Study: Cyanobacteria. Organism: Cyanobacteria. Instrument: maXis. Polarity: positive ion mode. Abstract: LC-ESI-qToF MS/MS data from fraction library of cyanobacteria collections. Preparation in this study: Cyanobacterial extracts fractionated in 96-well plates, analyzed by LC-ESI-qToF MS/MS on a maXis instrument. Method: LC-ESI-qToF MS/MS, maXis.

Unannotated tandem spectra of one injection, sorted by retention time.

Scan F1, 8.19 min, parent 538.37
538.34/100
536.58/7
221.13/7
309.28/6
536.61/6
527.85/6
535.83/5
310.28/5
188.10/4
535.86/4

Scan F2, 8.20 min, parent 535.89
527.87/100
309.27/96
333.03/95
397.21/91
480.87/82
158.97/81
493.17/81
265.07/77
283.29/77
424.95/77

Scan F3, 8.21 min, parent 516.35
516.33/100
505.34/8
309.28/8
516.70/6
317.22/5
265.26/5
516.05/5
486.02/5
121.71/5
265.15/5

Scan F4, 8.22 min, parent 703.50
703.46/100
430.92/16
466.39/13
672.43/11
492.88/10
634.13/10
164.00/9
435.20/9
659.76/9
701.92/8

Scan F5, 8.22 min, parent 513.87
513.81/100
310.29/81
474.08/79
442.87/71
511.32/71
364.76/67
139.05/65
302.18/62
444.92/62
242.93/60

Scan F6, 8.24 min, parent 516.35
516.33/100
514.82/7
309.28/6
210.12/5
485.79/5
516.27/5
437.32/4
516.56/4
243.94/4
445.28/4

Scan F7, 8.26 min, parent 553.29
553.25/100
419.19/13
517.33/8
353.90/7
359.10/6
339.18/6
451.97/6
220.94/5
437.80/5
350.91/5

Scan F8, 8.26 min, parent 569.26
569.23/100
226.95/12
158.96/11
545.26/10
362.93/10
567.15/9
215.13/9
457.84/8
131.97/8
311.26/8

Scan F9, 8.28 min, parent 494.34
494.31/100
494.56/29
288.92/9
494.23/5
154.06/5
463.86/4
471.32/4
159.01/4
411.99/4
494.62/4

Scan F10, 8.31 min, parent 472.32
472.30/100
309.27/8
450.01/6
470.64/6
469.29/5
310.29/5
469.80/5
131.07/5
343.15/5
384.90/5

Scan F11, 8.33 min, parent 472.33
472.30/100
470.30/9
205.57/5
450.22/5
310.28/5
472.46/5
247.17/4
267.07/4
342.30/4
470.79/4

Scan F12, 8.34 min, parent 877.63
877.58/100
226.95/9
370.23/7
423.69/6
595.33/6
762.23/6
158.86/5
259.93/5
316.85/5
357.20/5

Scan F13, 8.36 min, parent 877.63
877.59/100
288.92/6
625.42/4
226.95/4
248.16/4
158.96/4
190.06/4
877.76/3
259.93/3
803.86/3

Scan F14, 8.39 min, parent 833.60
833.56/100
288.92/14
560.88/13
143.46/10
697.88/9
293.18/8
777.23/8
553.26/7
566.88/7
702.79/7

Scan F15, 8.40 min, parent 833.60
833.56/100
288.92/7
430.91/4
566.89/3
226.95/3
676.36/3
401.27/3
401.85/3
543.35/3
827.60/3

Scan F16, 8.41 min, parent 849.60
849.55/100
786.40/6
183.21/6
778.23/5
748.24/5
158.96/5
220.93/5
722.85/5
187.16/5
514.27/5

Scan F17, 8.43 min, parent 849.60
849.55/100
226.95/13
274.22/7
844.57/6
846.62/6
158.96/6
178.13/6
648.86/6
288.91/6
638.81/6

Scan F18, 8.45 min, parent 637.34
637.30/100
581.24/54
337.02/54
393.09/26
469.12/18
525.18/15
526.18/15
226.95/14
362.92/11
583.25/11

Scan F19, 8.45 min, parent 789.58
789.53/100
151.54/4
675.25/4
696.76/4
700.27/4
541.78/4
158.96/3
758.97/3
289.22/3
786.66/3

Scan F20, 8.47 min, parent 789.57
789.53/100
226.95/6
676.28/3
787.45/3
789.70/3
285.22/3
498.89/3
448.44/2
789.45/2
532.86/2

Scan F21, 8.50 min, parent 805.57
805.53/100
805.70/5
537.77/4
430.92/3
211.15/3
226.95/3
801.56/3
805.79/3
620.76/3
713.26/3

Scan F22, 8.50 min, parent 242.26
242.25/100
46.60/11
203.13/10
223.13/10
242.29/9
185.90/9
201.96/9
76.36/8
238.23/8
196.21/8

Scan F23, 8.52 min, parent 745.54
745.51/100
226.95/6
709.38/4
221.12/4
545.49/3
284.26/3
200.94/3
561.19/3
609.54/3
288.93/2

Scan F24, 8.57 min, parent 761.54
761.50/100
424.90/4
758.54/4
121.66/3
628.87/3
417.78/3
185.16/2
422.95/2
278.90/2
426.90/2

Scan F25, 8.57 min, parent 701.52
701.48/100
659.30/14
226.95/13
430.92/10
431.92/9
701.57/6
701.67/5
498.89/5
419.22/4
427.91/4

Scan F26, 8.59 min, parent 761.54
761.50/100
226.96/6
288.92/5
492.89/5
185.15/4
759.48/4
603.36/4
591.48/3
647.01/3
356.92/3

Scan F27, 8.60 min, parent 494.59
494.57/100
288.92/17
226.95/15
494.32/12
150.28/10
163.56/9
368.81/9
227.20/9
494.82/9
382.83/9

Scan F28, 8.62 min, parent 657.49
657.45/100
639.41/10
315.16/9
331.15/9
458.33/7
590.84/7
208.96/7
513.91/7
481.25/7
622.37/7

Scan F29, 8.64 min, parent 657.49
657.45/100
210.02/10
463.19/10
626.38/10
655.36/10
518.35/9
371.16/9
657.35/9
175.14/8
498.91/8

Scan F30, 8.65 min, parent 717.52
717.47/100
236.92/6
369.19/6
235.15/6
550.70/5
559.34/5
414.84/5
715.42/5
397.35/4
495.58/4
